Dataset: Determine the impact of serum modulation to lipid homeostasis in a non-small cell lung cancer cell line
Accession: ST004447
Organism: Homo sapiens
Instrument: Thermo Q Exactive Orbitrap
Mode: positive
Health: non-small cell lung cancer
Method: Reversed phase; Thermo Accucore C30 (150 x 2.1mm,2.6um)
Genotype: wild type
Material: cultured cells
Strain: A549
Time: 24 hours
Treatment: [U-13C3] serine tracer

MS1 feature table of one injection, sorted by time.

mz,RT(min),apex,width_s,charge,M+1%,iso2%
802.631,20.32,7.7e4,8,-,-,-
628.551,20.34,2.7e5,9,-,-,-
656.583,20.34,7.7e4,10,-,-,-
920.311,20.35,2.0e5,5,1,71,70
786.683,20.35,1.1e5,5,-,-,-
839.690,20.36,4.1e5,9,1,40,-
634.614,20.36,2.0e5,11,1,38,-
740.640,20.37,4.6e5,10,1,50,19
792.672,20.39,1.2e5,9,1,60,-
698.629,20.39,7.9e4,5,-,-,-
616.603,20.39,7.8e4,6,-,-,-
736.755,20.40,1.7e5,9,1,53,-
271.115,20.40,9.1e4,32,-,-,-
768.673,20.40,7.7e4,7,-,-,-
766.656,20.41,2.4e5,10,1,51,-
878.756,20.41,1.9e5,6,2,135,-
508.188,20.41,9.6e4,151,-,-,-
530.312,20.41,8.3e4,25,-,-,-
878.255,20.42,1.0e5,6,-,-,-
648.593,20.43,1.0e5,6,-,-,-
383.400,20.43,9.8e4,39,-,-,-
610.626,20.44,1.1e5,7,-,-,-
815.639,20.44,8.7e4,11,-,-,-
653.548,20.44,7.9e4,5,-,-,-
482.154,20.44,7.8e4,16,-,-,-
638.656,20.45,5.7e5,6,1,41,-
615.580,20.45,5.0e5,6,1,35,11
690.603,20.45,1.1e5,5,-,-,-
645.273,20.45,9.1e4,67,-,-,-
563.446,20.45,7.8e4,7,-,-,-
849.682,20.45,7.7e4,9,-,-,-
558.489,20.46,2.2e5,7,1,41,-
811.667,20.46,2.0e5,8,1,44,-
310.310,20.46,1.6e5,7,-,-,-
1082.327,20.46,1.6e5,6,1,105,90
365.106,20.46,8.9e4,28,-,-,-
1096.321,20.46,8.2e4,4,1,83,-
829.707,20.47,3.3e5,10,1,56,-
788.653,20.47,1.3e5,18,-,-,-
393.297,20.47,8.4e4,29,-,-,-
